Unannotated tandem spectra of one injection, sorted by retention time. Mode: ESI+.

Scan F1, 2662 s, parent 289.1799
(70.9256 55)
(85.0622 37)
(99.1276 57)
(155.1518 44)
(189.1362 140)
(203.1613 59)
(215.2650 122)
(229.1289 139)
(231.1775 55)
(240.9249 52)
(247.2524 76)
(271.1779 1000)
(272.2623 200)
(273.0325 84)

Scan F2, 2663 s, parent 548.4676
(348.3125 33)
(437.2778 81)
(447.3694 37)
(488.4998 74)
(490.4604 39)
(493.2848 479)
(512.5107 119)
(513.4800 529)
(518.7490 32)
(530.5052 726)
(531.3986 1000)
(539.9232 35)

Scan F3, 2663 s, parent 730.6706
(168.1735 31)
(184.0737 1000)
(185.0774 161)
(186.0784 75)
(207.9981 42)
(223.0384 32)
(284.3300 43)
(730.6602 126)

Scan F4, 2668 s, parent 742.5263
(184.1539 213)
(227.2385 276)
(255.2629 488)
(283.3290 321)
(284.3376 409)
(601.6501 1000)
(644.7511 211)
(682.5349 312)
(683.6334 736)
(698.8896 297)
(707.4649 321)
(724.6268 511)
(725.7009 914)
(734.3102 258)

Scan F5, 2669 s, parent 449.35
(85.1169 437)
(86.1207 188)
(99.1003 349)
(141.1054 1000)
(142.1486 818)
(143.0874 218)
(149.0478 75)
(289.1156 399)
(290.2133 875)
(291.1624 773)
(307.3272 108)
(308.2117 389)
(309.2257 452)
(431.4044 171)

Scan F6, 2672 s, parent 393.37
(137.1238 78)
(225.1634 75)
(239.2203 75)
(253.2725 99)
(267.2416 122)
(281.2459 145)
(295.2505 134)
(309.2738 196)
(323.3261 129)
(337.3503 81)
(347.3499 98)
(357.4012 116)
(375.3461 1000)
(376.3466 109)

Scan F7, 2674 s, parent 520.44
(151.1131 115)
(152.1136 57)
(193.1743 79)
(264.2805 182)
(351.4246 45)
(447.3401 335)
(462.4637 80)
(463.6902 84)
(474.4377 77)
(475.5029 45)
(484.5083 91)
(485.3758 64)
(502.4561 1000)
(503.3484 484)

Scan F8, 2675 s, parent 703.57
(184.0686 1000)
(185.0640 261)
(186.0270 118)
(685.5558 206)

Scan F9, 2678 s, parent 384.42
(212.2527 403)
(216.1592 42)
(324.3821 41)
(338.3986 39)
(340.2263 37)
(366.3822 1000)
(367.4555 253)

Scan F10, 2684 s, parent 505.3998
(207.1781 69)
(219.2596 73)
(261.2737 89)
(297.3089 65)
(313.3231 106)
(341.3578 71)
(443.4477 102)
(449.4169 277)
(463.3405 67)
(475.4849 87)
(477.4965 106)
(487.5306 1000)
(489.1192 70)
(498.6566 56)

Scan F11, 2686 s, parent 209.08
(149.0301 1000)
(167.1303 521)
(191.0551 832)

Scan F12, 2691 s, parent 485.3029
(149.0506 119)
(179.0527 63)
(191.1922 56)
(261.0802 40)
(329.1313 43)
(331.3323 47)
(340.3999 193)
(385.3920 39)
(397.4048 108)
(425.4094 118)
(427.3678 85)
(429.4316 266)
(467.4909 831)
(468.4737 1000)

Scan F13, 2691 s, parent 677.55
(184.0737 1000)
(185.0773 287)
(186.0781 136)

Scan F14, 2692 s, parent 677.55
(184.0761 1000)
(185.0562 338)
(186.0333 157)
(555.4608 36)
(659.6873 199)

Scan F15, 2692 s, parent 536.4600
(149.0453 356)
(221.0833 87)
(223.0639 107)
(264.2686 96)
(270.1700 144)
(281.0516 1000)
(299.0622 872)
(341.0204 118)
(364.3970 93)
(415.0378 669)
(418.0199 80)
(503.1057 100)
(518.5025 100)
(536.4607 193)

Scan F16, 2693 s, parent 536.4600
(270.0863 47)
(281.0814 258)
(298.9379 77)
(335.7261 41)
(476.5473 56)
(480.2386 136)
(494.4973 40)
(500.5725 124)
(503.1279 339)
(504.3018 100)
(518.5120 934)
(519.3599 1000)
(520.2368 211)
(527.6512 108)

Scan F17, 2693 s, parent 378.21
(95.0856 1000)
(97.0645 804)
(99.0438 499)
(109.1010 435)
(112.0759 576)
(123.0819 337)
(123.1167 886)
(124.0763 342)
(143.0995 304)
(167.1415 421)
(260.9747 407)
(301.2669 316)
(319.9192 354)
(373.1666 364)

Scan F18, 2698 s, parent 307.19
(149.0237 1000)
(251.0473 128)

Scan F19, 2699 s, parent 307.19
(57.0065 32)
(99.1241 95)
(141.1137 220)
(149.0028 1000)
(167.0120 311)
(250.9718 58)
(289.2383 238)

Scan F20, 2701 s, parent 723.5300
(146.9821 83)
(184.0739 43)
(540.4760 1000)
(664.4683 977)

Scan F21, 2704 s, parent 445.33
(83.1035 99)
(132.1449 161)
(139.1355 604)
(141.1415 394)
(149.0901 206)
(287.1512 279)
(289.1960 505)
(305.2332 294)
(307.1490 833)
(323.3988 191)
(389.2531 1000)
(427.4401 984)
(428.4395 308)
(429.0886 651)

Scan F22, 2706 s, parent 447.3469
(85.1039 252)
(99.1074 235)
(141.1293 802)
(149.0034 50)
(289.1035 1000)
(307.1917 214)

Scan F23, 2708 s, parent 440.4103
(283.2638 112)
(300.2903 145)
(340.3214 577)
(384.3480 28)
(440.4105 1000)

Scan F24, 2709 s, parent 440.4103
(283.2630 129)
(300.2665 173)
(340.3382 1000)
(384.3413 72)
(422.5172 34)
(423.3546 54)

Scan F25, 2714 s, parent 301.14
(95.0561 68)
(138.1257 82)
(187.0717 77)
(213.0675 83)
(230.9137 71)
(238.1375 58)
(240.2865 1000)
(245.0934 64)
(255.2295 271)
(259.1606 169)
(264.2570 102)
(282.3159 100)
(283.2337 481)
(284.2204 198)

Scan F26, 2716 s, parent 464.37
(123.0833 41)
(139.0550 41)
(185.2307 48)
(226.2162 46)
(236.2682 65)
(306.3727 50)
(408.4959 107)
(418.5089 69)
(419.4560 233)
(428.4405 119)
(432.5068 68)
(445.8720 61)
(446.5294 1000)
(447.4423 441)

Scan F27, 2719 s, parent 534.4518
(255.2470 84)
(267.3172 81)
(283.7113 64)
(320.2754 87)
(365.0836 172)
(423.2625 111)
(447.4203 327)
(474.5272 93)
(477.0409 89)
(478.4015 164)
(498.7962 215)
(502.9419 60)
(516.5460 1000)
(517.4984 611)

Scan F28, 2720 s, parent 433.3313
(85.1013 404)
(99.0906 186)
(127.0828 574)
(141.1419 724)
(149.0021 356)
(275.1139 1000)
(289.0995 943)
(293.2366 218)
(307.1539 224)
(415.3733 131)

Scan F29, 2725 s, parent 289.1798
(106.1160 512)
(121.1488 265)
(135.0555 135)
(151.1594 232)
(177.2162 98)
(190.1031 63)
(191.0253 352)
(219.1754 78)
(244.0176 80)
(253.2294 77)
(254.1766 140)
(271.1718 1000)
(272.2023 232)
(273.2052 129)

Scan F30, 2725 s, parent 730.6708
(125.0005 33)
(184.0737 1000)
(185.0774 217)
(186.0787 107)
(284.3309 36)

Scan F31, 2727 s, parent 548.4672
(210.2166 123)
(211.2497 84)
(251.2005 40)
(282.1454 51)
(285.1267 38)
(447.3306 45)
(490.5756 38)
(492.6618 41)
(493.3452 348)
(502.5577 37)
(512.5932 89)
(513.4517 46)
(530.5400 1000)
(531.5540 285)

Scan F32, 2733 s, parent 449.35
(86.1021 173)
(99.0842 270)
(100.0709 163)
(141.1228 910)
(142.1361 774)
(143.1734 141)
(149.0309 57)
(289.2013 363)
(290.1743 1000)
(291.1560 981)
(307.3170 57)
(308.1798 168)
(309.2726 256)
(431.4262 221)

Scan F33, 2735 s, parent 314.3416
(296.3211 1000)
(297.2078 158)

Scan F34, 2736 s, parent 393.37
(183.1419 73)
(239.2135 83)
(249.2136 91)
(253.2072 81)
(267.2134 132)
(281.2368 141)
(291.3330 78)
(295.2627 139)
(309.2932 177)
(323.3966 82)
(337.2555 71)
(357.3456 108)
(375.3878 1000)
(376.2692 152)

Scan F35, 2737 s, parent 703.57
(184.0507 1000)
(185.0606 299)
(186.0844 100)
(685.6693 195)

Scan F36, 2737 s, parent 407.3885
(95.0854 544)
(97.1011 294)
(109.1012 897)
(111.1168 303)
(113.0598 1000)
(123.0806 289)
(123.1170 800)
(127.0756 268)
(137.0964 418)
(137.1328 662)
(151.1122 295)
(151.1484 601)
(155.1070 342)
(407.3894 477)

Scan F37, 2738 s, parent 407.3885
(197.1404 131)
(211.1939 129)
(225.1718 180)
(239.2172 215)
(253.2463 187)
(267.2450 252)
(281.2509 258)
(295.1886 292)
(309.3027 182)
(323.3230 261)
(337.3257 200)
(351.3912 137)
(361.4230 168)
(389.3977 1000)

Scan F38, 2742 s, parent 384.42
(212.2589 394)
(356.3875 239)
(366.4346 1000)

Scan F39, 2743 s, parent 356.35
(294.3438 94)
(310.3441 93)
(326.3412 108)
(339.3109 1000)

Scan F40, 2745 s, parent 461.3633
(102.9847 89)
(109.1011 42)
(120.9955 306)
(137.1331 31)
(149.0237 1000)
(149.0602 56)
(167.0341 99)
(219.1029 41)

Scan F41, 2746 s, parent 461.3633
(121.0835 56)
(141.1085 314)
(149.0471 149)
(155.1809 201)
(166.9880 177)
(191.0604 93)
(209.0837 121)
(289.1337 302)
(303.2285 134)
(307.1911 1000)
(321.2079 696)
(405.3965 73)
(443.4200 261)
(444.4491 38)

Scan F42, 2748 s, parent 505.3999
(165.1783 129)
(235.1502 65)
(249.2090 137)
(276.3067 62)
(335.2467 89)
(351.2667 101)
(379.3348 161)
(383.3155 56)
(399.3642 93)
(441.4991 61)
(447.2933 124)
(459.3988 75)
(487.5487 1000)
(488.3203 88)

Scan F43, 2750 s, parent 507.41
(377.4255 36)
(447.3021 50)
(448.4455 87)
(449.4278 35)
(451.4095 66)
(462.4890 59)
(488.9291 112)
(489.5452 1000)
(490.4261 50)

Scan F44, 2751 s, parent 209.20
(149.0824 985)
(167.0704 591)
(189.9780 37)
(191.0421 1000)

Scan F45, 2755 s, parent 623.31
(267.2550 487)
(321.9934 304)
(511.3227 116)
(563.5551 65)
(567.3365 1000)
(587.3947 40)
(588.6014 38)
(604.6968 92)
(605.6713 249)
(606.3616 852)
(615.1696 53)

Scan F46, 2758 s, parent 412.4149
(123.1267 141)
(167.1910 171)
(191.2444 36)
(301.3535 82)
(319.3667 40)
(352.3877 119)
(359.4264 143)
(366.4340 134)
(376.7838 50)
(377.4289 1000)
(378.4256 34)
(395.4746 633)

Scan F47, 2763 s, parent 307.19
(85.0962 238)
(141.1083 235)
(148.9991 1000)
(167.0797 333)
(251.0887 80)
(289.1313 254)

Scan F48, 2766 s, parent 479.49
(140.1107 1000)
(141.1261 54)
(207.1752 32)
(271.3286 34)
(419.4973 47)
(421.3637 48)
(423.3612 139)
(424.3176 31)
(434.4759 161)
(443.3951 43)
(448.3827 36)
(460.6863 59)
(461.4656 658)
(462.3532 680)

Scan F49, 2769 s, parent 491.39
(123.1297 50)
(149.1454 33)
(165.0789 46)
(309.3663 36)
(361.3662 44)
(365.2867 42)
(389.3687 65)
(433.4993 104)
(435.2917 131)
(445.5186 93)
(455.5115 100)
(473.5005 1000)
(474.4003 80)
(483.0969 99)

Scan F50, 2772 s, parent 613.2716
(239.2036 458)
(339.9653 232)
(594.8384 70)
(596.1581 1000)

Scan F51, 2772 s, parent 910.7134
(133.0862 30)
(227.2020 35)
(255.2326 53)
(265.0089 40)
(283.0193 1000)
(283.2654 41)
(284.0233 206)
(311.2955 45)
(341.3071 74)
(342.3092 46)
(628.5411 88)
(650.5212 101)

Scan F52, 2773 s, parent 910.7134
(255.1641 35)
(282.9593 406)
(284.1581 45)
(627.4075 40)
(628.5483 61)
(629.7252 68)
(649.6083 238)
(650.5382 1000)
(651.6102 609)
(725.7176 41)
(893.7769 37)

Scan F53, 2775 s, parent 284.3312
(123.1245 85)
(133.1771 104)
(172.0583 144)
(181.1871 141)
(198.2113 237)
(200.1695 283)
(205.1046 91)
(238.1774 161)
(241.2750 130)
(248.2642 87)
(249.2526 381)
(252.2002 85)
(266.1955 1000)
(267.3192 610)

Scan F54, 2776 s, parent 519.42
(109.1491 34)
(123.1468 60)
(151.1452 80)
(193.2390 30)
(395.4146 33)
(431.4732 34)
(463.4281 200)
(473.5230 77)
(483.4605 107)
(501.5370 1000)
(502.5299 56)

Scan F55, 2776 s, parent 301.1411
(92.0045 8)
(196.8277 6)
(224.8697 8)
(240.2325 49)
(245.0787 17)
(282.3194 8)
(301.1417 1000)

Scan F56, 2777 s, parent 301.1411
(137.0146 145)
(145.1101 147)
(169.0882 88)
(175.1877 112)
(185.1468 82)
(209.2636 78)
(227.2191 272)
(241.1307 332)
(245.2577 139)
(255.2266 250)
(260.2575 75)
(265.1859 148)
(283.2113 1000)
(284.2892 283)

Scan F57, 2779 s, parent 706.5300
(125.0000 33)
(184.0737 1000)
(185.0773 235)
(186.0780 103)

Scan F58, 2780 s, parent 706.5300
(184.0320 1000)
(185.0420 315)
(186.0426 130)
(688.7246 56)

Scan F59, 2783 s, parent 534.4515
(137.1276 80)
(185.2230 48)
(435.4137 51)
(447.3324 301)
(460.5208 46)
(474.5294 49)
(476.6775 145)
(479.5868 45)
(488.2926 57)
(498.5500 130)
(499.4414 55)
(515.5316 70)
(516.5403 1000)
(517.5042 520)

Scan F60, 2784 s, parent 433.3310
(127.1266 577)
(141.1584 676)
(149.0403 486)
(275.1265 1000)
(288.2541 51)
(289.2096 836)
(293.1840 236)
(307.2027 251)
(375.3851 35)
(415.4402 172)
(416.3830 39)

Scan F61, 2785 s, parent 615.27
(239.2781 232)
(240.2041 74)
(241.1889 86)
(333.3861 37)
(340.1130 53)
(341.0338 48)
(342.0837 202)
(502.3965 47)
(596.8947 87)
(598.0768 1000)
(598.7679 41)
(607.2668 84)

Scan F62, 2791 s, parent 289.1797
(89.0773 94)
(119.0262 93)
(125.1329 117)
(135.1317 136)
(145.1836 108)
(149.1359 90)
(161.1959 75)
(171.1909 180)
(177.0930 124)
(187.0427 83)
(229.1086 950)
(254.0921 80)
(271.2800 1000)
(272.2946 114)

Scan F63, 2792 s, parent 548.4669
(205.0887 79)
(210.2110 112)
(211.1985 74)
(264.3300 97)
(348.4062 65)
(457.4521 141)
(488.4582 122)
(492.3213 62)
(493.2706 553)
(502.5011 77)
(512.5907 86)
(513.4492 94)
(530.5331 1000)
(531.5012 551)

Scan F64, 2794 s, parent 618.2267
(279.2394 113)
(280.1854 101)
(307.3396 117)
(308.2972 331)
(432.4652 106)
(477.3341 103)
(504.4579 101)
(558.4035 142)
(571.4768 101)
(581.4813 170)
(583.4646 141)
(599.6129 839)
(600.5874 1000)
(601.5317 526)

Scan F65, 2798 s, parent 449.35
(85.1168 392)
(86.1028 197)
(99.0729 281)
(141.1306 996)
(142.1432 713)
(149.0343 99)
(289.1689 401)
(290.1630 869)
(291.1319 1000)
(307.1491 83)
(308.1936 257)
(309.1497 322)
(391.3961 96)
(431.5230 283)

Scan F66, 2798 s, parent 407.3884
(95.0855 501)
(109.1013 731)
(113.0599 1000)
(123.0807 313)
(123.1171 803)
(127.0756 338)
(137.0965 418)
(137.1328 706)
(151.1122 273)
(151.1485 601)
(155.1071 419)
(165.1278 267)
(165.1644 352)
(407.3892 438)

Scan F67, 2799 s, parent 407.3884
(183.1493 115)
(197.1788 140)
(211.1664 161)
(225.2162 230)
(239.2412 234)
(253.2162 203)
(267.2309 296)
(281.2767 326)
(295.2397 273)
(309.3273 226)
(323.3101 333)
(337.3345 181)
(351.3481 157)
(389.4036 1000)

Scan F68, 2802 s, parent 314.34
(90.9404 158)
(147.1780 192)
(152.1421 318)
(172.2177 164)
(192.2345 225)
(195.0905 213)
(237.1762 220)
(242.1110 244)
(245.7745 189)
(250.7482 177)
(255.9062 209)
(272.3427 814)
(278.9371 1000)
(298.1728 156)

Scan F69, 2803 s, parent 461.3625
(83.0951 176)
(85.1199 445)
(99.0952 489)
(113.0799 32)
(141.1272 833)
(148.9893 196)
(155.1471 512)
(167.0390 157)
(289.1133 655)
(303.0991 480)
(307.1805 1000)
(321.1925 835)
(443.3123 65)

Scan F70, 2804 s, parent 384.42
(112.9879 54)
(212.2530 1000)
(216.2009 90)
(282.3263 42)
(296.3622 35)
(356.4143 577)
(366.4209 971)

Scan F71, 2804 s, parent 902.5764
(95.0860 31)
(133.0862 54)
(184.0732 61)
(199.1693 54)
(227.2011 1000)
(228.2044 246)
(255.2319 84)
(283.2647 33)
(309.2762 30)

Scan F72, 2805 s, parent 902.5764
(227.2080 812)
(228.2367 171)
(455.3582 207)
(456.4836 164)
(469.4784 323)
(470.4590 841)
(603.6142 364)
(625.5522 122)
(716.6913 109)
(717.7427 1000)
(815.7444 243)
(884.6727 294)
(885.3915 159)
(886.3168 160)

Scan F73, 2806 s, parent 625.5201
(91.0540 969)
(93.0697 552)
(95.0854 1000)
(97.1011 295)
(105.0698 631)
(107.0856 376)
(109.1012 527)
(117.0700 222)
(119.0856 667)
(121.1013 530)
(131.0856 236)
(133.1013 447)
(135.1170 366)
(339.2895 645)

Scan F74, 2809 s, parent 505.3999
(350.3731 55)
(351.3100 80)
(361.4401 96)
(373.4175 47)
(392.8440 135)
(412.2803 69)
(445.7007 66)
(447.4784 156)
(449.5030 100)
(460.5018 64)
(473.3931 104)
(487.5304 1000)
(488.2195 81)
(497.0359 99)

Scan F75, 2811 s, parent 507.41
(225.1059 37)
(271.0697 37)
(433.4849 38)
(447.3100 55)
(448.4335 65)
(449.4648 49)
(451.3115 74)
(461.5170 130)
(462.3778 396)
(471.5723 98)
(488.4653 38)
(489.4488 1000)
(490.4241 77)

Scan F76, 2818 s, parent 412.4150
(123.1617 101)
(191.2102 35)
(301.2647 72)
(352.4016 64)
(359.3603 142)
(366.3971 69)
(367.3035 35)
(377.3895 1000)
(394.4189 734)
(395.3749 544)

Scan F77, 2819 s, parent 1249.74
(730.3386 40)
(884.6856 1000)
(885.6574 276)
(1046.7329 678)
(1047.7634 218)

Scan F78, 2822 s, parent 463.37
(85.1052 383)
(99.1353 365)
(141.1484 426)
(155.1476 231)
(289.2489 194)
(290.2859 377)
(291.2062 434)
(304.2393 268)
(305.2089 302)
(308.2289 346)
(309.3041 321)
(322.2461 270)
(323.2692 421)
(445.4471 1000)

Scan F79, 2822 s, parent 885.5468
(184.0738 102)
(269.2262 84)
(283.0191 1000)
(339.2885 89)
(343.2647 94)
(603.5328 184)
(625.5180 373)
(798.5084 230)

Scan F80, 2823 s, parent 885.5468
(282.9345 82)
(339.3227 59)
(343.3071 57)
(603.4254 46)
(625.5861 1000)
(798.7341 45)
(867.7103 39)

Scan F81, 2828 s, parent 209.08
(149.0423 1000)
(167.0259 564)
(190.0547 33)
(191.0461 823)

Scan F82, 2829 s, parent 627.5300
(203.2322 34)
(269.2795 68)
(314.3341 79)
(339.2691 134)
(340.3109 171)
(341.2720 1000)
(571.3567 32)
(609.5202 35)

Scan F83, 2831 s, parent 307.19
(99.1069 96)
(141.1479 175)
(149.0440 1000)
(167.1253 312)
(251.1880 50)
(289.2081 213)

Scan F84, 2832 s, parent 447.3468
(99.1255 197)
(141.1286 908)
(149.0273 97)
(289.1092 1000)
(307.2296 307)

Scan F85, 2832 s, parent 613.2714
(239.2223 586)
(340.0071 330)
(594.2083 34)
(595.6591 237)
(596.3055 1000)

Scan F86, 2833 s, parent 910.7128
(130.8551 52)
(196.7721 57)
(203.0528 77)
(255.2320 148)
(283.0192 1000)
(283.2635 424)
(284.0233 174)
(311.2964 205)
(450.0754 61)
(501.7995 56)
(621.1223 55)
(682.5883 64)
(871.1872 59)
(872.8297 54)

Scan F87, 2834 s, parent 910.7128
(283.1349 414)
(284.1089 70)
(311.3892 81)
(355.9375 37)
(628.5945 111)
(629.7578 37)
(648.7156 50)
(649.6656 216)
(650.6475 1000)
(651.6522 604)
(668.7088 50)
(875.8243 47)
(880.4414 71)
(893.8577 113)

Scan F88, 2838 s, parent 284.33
(140.0141 90)
(170.0849 72)
(194.8970 102)
(200.0836 275)
(205.1841 102)
(225.1799 136)
(226.1381 211)
(239.2966 78)
(241.2118 349)
(242.2639 105)
(248.1724 187)
(249.1260 326)
(249.7689 104)
(266.2872 1000)

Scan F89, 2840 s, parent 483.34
(171.0284 115)
(267.3009 68)
(283.2638 82)
(329.2339 242)
(343.1829 233)
(344.1872 75)
(382.2792 102)
(425.4025 94)
(427.3445 131)
(447.4876 86)
(448.4716 96)
(465.5237 708)
(466.4448 1000)
(474.7589 79)

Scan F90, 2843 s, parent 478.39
(423.3446 58)
(433.3860 136)
(461.4030 1000)

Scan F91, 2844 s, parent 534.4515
(241.2391 65)
(309.3581 90)
(328.3969 172)
(446.4133 70)
(447.4207 298)
(461.4652 69)
(476.5428 81)
(478.3658 88)
(479.3676 113)
(498.7201 88)
(499.3975 70)
(504.6995 94)
(516.4650 1000)
(517.4690 293)

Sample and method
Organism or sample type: Homo sapiens
Acquired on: LTQ Orbitrap Velos
Preparation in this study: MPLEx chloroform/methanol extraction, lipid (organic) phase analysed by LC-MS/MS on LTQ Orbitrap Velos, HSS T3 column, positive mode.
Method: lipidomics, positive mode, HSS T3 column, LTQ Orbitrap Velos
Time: 36 h
Treatment: mock infection
Material: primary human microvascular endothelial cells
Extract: MPLEx chloroform phase (lipids)
Dataset: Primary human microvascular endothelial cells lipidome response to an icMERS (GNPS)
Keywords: omics, lipidomics, MERS-CoV
Accession: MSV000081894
